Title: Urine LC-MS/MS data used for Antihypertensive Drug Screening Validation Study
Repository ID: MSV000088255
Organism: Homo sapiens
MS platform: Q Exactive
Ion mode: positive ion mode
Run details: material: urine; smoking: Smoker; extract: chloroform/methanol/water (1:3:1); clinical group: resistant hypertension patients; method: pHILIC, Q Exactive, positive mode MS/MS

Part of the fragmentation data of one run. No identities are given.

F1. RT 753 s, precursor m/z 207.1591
strong (>30%): 57.0702 89.0596
medium (5-30%): 55.0546 101.0964 133.0858 151.0958 161.0714 165.1129
weak (<5%): 65.0884 65.0984 83.0858 84.0809

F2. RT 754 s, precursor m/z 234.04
strong (>30%): 91.0543 137.0593 144.9925 217.0162
medium (5-30%): 112.0734 119.0497 187.8830 217.1078
weak (<5%): 65.0386 72.8769 173.0814 178.9634 191.8908 192.2242

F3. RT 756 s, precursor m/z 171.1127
strong (>30%): 125.1078 171.1134
medium (5-30%): 55.0543 57.0576 72.0446 84.0444 84.0802 89.0707 108.0803

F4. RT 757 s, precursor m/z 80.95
strong (>30%): 53.9977 54.0343

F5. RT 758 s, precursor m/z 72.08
strong (>30%): 72.0810
medium (5-30%): 55.0547 57.0579
weak (<5%): 52.3844 52.5821 56.0497 62.5128

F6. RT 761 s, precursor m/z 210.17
strong (>30%): 59.0495 128.9529
medium (5-30%): 62.9820 117.0905 193.1425

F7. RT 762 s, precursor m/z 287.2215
strong (>30%): 69.0701 111.1164
medium (5-30%): 53.0027 55.0543 253.2627
weak (<5%): 50.9406 83.0858 114.1374 133.9904 144.0767

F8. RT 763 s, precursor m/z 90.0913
strong (>30%): 72.0811 90.0913
medium (5-30%): 70.0650
weak (<5%): 73.0839

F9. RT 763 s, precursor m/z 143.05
strong (>30%): 126.0218
medium (5-30%): 72.0810 100.1115 108.0114

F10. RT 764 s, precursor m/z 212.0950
strong (>30%): 212.0958
medium (5-30%): 58.0653 72.0806 90.0915 123.0109
weak (<5%): 53.0023 59.0496 70.0649 88.0753 141.0226 168.0685

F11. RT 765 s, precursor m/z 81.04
strong (>30%): 54.0343
medium (5-30%): 53.9977
weak (<5%): 54.9695 69.0993 75.0147

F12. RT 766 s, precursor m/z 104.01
strong (>30%): 58.0656 62.9819
weak (<5%): 61.0397

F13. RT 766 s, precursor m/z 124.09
strong (>30%): 124.0867
medium (5-30%): 61.8940 83.0599 96.0157

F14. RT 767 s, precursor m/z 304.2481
strong (>30%): 69.0700 111.1164
medium (5-30%): 55.0544 199.1680
weak (<5%): 53.0024

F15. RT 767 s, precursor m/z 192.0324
strong (>30%): 58.9953 100.0214 146.0266
medium (5-30%): 86.9902 88.0392 105.0007 192.0321

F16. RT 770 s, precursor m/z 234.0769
strong (>30%): 62.9295 91.0544 137.0594 144.9927 187.8828 210.8996 234.0773
medium (5-30%): 112.0734 119.0497 217.0163 217.1077
weak (<5%): 65.0386 169.8719 192.8881

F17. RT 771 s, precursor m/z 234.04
strong (>30%): 62.9293 91.0542 144.9926 187.8825 210.8991
medium (5-30%): 112.0734 119.0497 137.0590 217.0165 217.1077
weak (<5%): 169.8719

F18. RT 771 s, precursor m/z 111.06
strong (>30%): 69.0700
medium (5-30%): 53.0027 55.0547 82.0526 83.0599
weak (<5%): 57.0700 70.0654

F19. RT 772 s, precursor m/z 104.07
strong (>30%): 58.0656 62.9820
medium (5-30%): 86.0596 104.0711

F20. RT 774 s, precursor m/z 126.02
strong (>30%): 108.0112 126.0218
medium (5-30%): 88.8669 109.0763

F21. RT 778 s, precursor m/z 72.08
strong (>30%): 55.0547 72.0810
medium (5-30%): 57.0574
weak (<5%): 53.0389 56.0497 66.6381

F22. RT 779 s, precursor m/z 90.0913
strong (>30%): 72.0811 90.0913
medium (5-30%): 70.0650
weak (<5%): 73.0839

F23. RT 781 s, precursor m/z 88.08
strong (>30%): 70.0650
medium (5-30%): 60.0810

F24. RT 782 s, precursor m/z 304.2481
strong (>30%): 69.0700 111.1164
medium (5-30%): 55.0544 199.1683
weak (<5%): 53.0024

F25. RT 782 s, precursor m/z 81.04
strong (>30%): 54.0343
medium (5-30%): 53.9977

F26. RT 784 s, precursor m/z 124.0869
strong (>30%): 124.0865
medium (5-30%): 59.1601 74.2296 83.0606 89.5752
weak (<5%): 63.5071

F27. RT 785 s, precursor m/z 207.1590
strong (>30%): 57.0700 89.0596
medium (5-30%): 53.0026 55.0543 83.0858 85.0144 101.0964 133.0858 151.0958 165.1150
weak (<5%): 56.9659 73.0649 77.8803 123.9373

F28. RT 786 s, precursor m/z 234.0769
strong (>30%): 62.9294 187.8826 210.8994
medium (5-30%): 144.9926 169.8719 217.1078 234.0779
weak (<5%): 112.0735

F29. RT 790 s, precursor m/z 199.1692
strong (>30%): 69.0700 111.1164
medium (5-30%): 53.0025 55.0544
weak (<5%): 83.0850

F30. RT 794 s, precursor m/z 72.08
strong (>30%): 72.0810
medium (5-30%): 55.0547 57.0578
weak (<5%): 56.0498

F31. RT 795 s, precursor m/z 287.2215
strong (>30%): 69.0699 111.1173
medium (5-30%): 55.0546
weak (<5%): 53.0026

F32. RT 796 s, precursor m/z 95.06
strong (>30%): 53.9978 54.0343 95.0601
medium (5-30%): 68.0496
weak (<5%): 64.0520

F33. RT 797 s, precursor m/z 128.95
strong (>30%): 62.9819 121.9667 123.9648
medium (5-30%): 61.9739 74.0970 94.9757 103.9554 111.1163 114.0656

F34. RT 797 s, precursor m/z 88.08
strong (>30%): 70.0649
weak (<5%): 71.0491 71.0685

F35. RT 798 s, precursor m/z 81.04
strong (>30%): 53.9977 54.0343
weak (<5%): 63.0326

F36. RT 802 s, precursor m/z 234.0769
strong (>30%): 62.9294 187.8828 210.8995
medium (5-30%): 144.9928 217.1080 234.0767
weak (<5%): 169.8742

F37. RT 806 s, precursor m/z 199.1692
strong (>30%): 69.0701 111.1164
medium (5-30%): 53.0025 55.0544

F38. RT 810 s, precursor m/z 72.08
strong (>30%): 72.0810
medium (5-30%): 55.0544 57.0574
weak (<5%): 53.0389 56.0498

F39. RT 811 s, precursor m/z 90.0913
strong (>30%): 72.0810 90.0912
medium (5-30%): 70.0650
weak (<5%): 73.0839

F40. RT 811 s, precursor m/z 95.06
strong (>30%): 53.9978 54.0343 95.0600
medium (5-30%): 68.0496

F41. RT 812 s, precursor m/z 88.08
strong (>30%): 70.0650
weak (<5%): 60.0809

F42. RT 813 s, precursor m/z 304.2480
strong (>30%): 69.0700 111.1163
medium (5-30%): 53.0027 55.0547 199.1682
weak (<5%): 83.0858

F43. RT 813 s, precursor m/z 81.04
strong (>30%): 54.0342
medium (5-30%): 53.9976 65.0590

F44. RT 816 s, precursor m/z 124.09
strong (>30%): 124.0866
medium (5-30%): 65.9424 83.0607

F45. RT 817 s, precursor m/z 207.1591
strong (>30%): 57.0701 89.0596
medium (5-30%): 55.0546 73.0649 83.0858 101.0964 124.0866 133.0858 151.0958 165.1129
weak (<5%): 83.0599

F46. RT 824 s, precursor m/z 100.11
strong (>30%): 55.0546 72.0810 83.0858 100.1121
medium (5-30%): 67.0018

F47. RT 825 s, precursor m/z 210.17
strong (>30%): 59.0495 128.9529
medium (5-30%): 62.9819 117.0902
weak (<5%): 151.0870 193.1425

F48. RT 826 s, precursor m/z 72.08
strong (>30%): 72.0809
medium (5-30%): 55.0547 57.0578
weak (<5%): 56.0497

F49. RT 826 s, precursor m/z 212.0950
strong (>30%): 212.0957
medium (5-30%): 58.0652 72.0806 90.0914 123.0108
weak (<5%): 53.0023 59.0495 70.0649 86.0959 88.0755 141.0209 168.0679

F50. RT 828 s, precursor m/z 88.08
strong (>30%): 70.0650
medium (5-30%): 60.0810 71.0492

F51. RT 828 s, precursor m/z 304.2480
strong (>30%): 69.0700 111.1164
medium (5-30%): 53.0024 55.0544 199.1684

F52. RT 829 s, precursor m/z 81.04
strong (>30%): 54.0343
medium (5-30%): 53.9977

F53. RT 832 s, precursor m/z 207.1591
strong (>30%): 57.0701 89.0595
medium (5-30%): 55.0546 101.0964 107.0698 124.0866 133.0858 151.0958 165.1149

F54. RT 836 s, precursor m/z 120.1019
strong (>30%): 84.0811 102.0910 120.1014
medium (5-30%): 56.0497 58.0653
weak (<5%): 63.9617

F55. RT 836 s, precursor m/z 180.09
strong (>30%): 56.9652
medium (5-30%): 97.9909 116.0023
weak (<5%): 105.0334 134.0124 162.0764

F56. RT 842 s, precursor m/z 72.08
strong (>30%): 55.0547 72.0810
medium (5-30%): 57.0578
weak (<5%): 56.0497

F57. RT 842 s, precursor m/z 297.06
strong (>30%): 100.0241 117.0402 119.0194 128.9528 135.0500 137.0289 140.0555 143.0179 145.0343 158.0662 161.0292 168.0513 184.0462 189.0240 212.0402 230.0507
medium (5-30%): 118.0348 210.0252

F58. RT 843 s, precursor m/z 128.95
strong (>30%): 62.9819 83.0599 88.0753
medium (5-30%): 112.0757

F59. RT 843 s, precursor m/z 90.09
strong (>30%): 72.0810 90.0912
medium (5-30%): 70.0649 73.0839

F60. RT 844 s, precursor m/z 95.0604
strong (>30%): 53.9977 54.0343 95.0600
medium (5-30%): 68.0496

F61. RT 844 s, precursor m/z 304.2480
strong (>30%): 69.0700 111.1164
medium (5-30%): 53.0024 55.0544 199.1682

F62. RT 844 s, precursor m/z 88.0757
strong (>30%): 70.0650 88.0753

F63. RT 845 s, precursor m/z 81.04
strong (>30%): 54.0343
medium (5-30%): 53.9977
weak (<5%): 72.0630

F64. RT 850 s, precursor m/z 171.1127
strong (>30%): 125.1077 171.1134
medium (5-30%): 55.0543 57.0573 72.0446 84.0809 89.0707 108.0806 111.0919

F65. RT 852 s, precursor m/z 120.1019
strong (>30%): 84.0810 102.0910 120.1013
medium (5-30%): 56.0499 58.0656
weak (<5%): 59.0493

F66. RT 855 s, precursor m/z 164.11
strong (>30%): 100.0242 107.0731 118.0348 164.1069
medium (5-30%): 123.0409 141.0511
weak (<5%): 82.0137 92.0496 120.0814

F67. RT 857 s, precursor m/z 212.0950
strong (>30%): 212.0958
medium (5-30%): 58.0652 72.0806 90.0914 123.0108
weak (<5%): 53.0023 59.0496 70.0649 88.0754 141.0226 168.0675

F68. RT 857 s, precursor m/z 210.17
strong (>30%): 59.0494
medium (5-30%): 117.0903 128.9542 193.1425
weak (<5%): 57.0336 139.9596

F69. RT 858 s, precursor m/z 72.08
strong (>30%): 55.0547 72.0810
medium (5-30%): 57.0578
weak (<5%): 53.0389 56.0497

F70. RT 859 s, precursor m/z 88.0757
strong (>30%): 70.0650 88.0760
weak (<5%): 60.0809 71.0491

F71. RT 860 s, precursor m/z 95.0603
strong (>30%): 53.9977 54.0343 95.0600
medium (5-30%): 68.0496
weak (<5%): 65.0317

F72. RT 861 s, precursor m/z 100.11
strong (>30%): 55.0546 100.1123
medium (5-30%): 61.0890 72.0810 83.0858

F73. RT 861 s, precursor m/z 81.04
strong (>30%): 54.0342
medium (5-30%): 53.9976
weak (<5%): 66.9877

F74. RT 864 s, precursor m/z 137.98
strong (>30%): 94.0649 110.0597
medium (5-30%): 53.1832 57.3709 65.7964 90.6633 94.1853
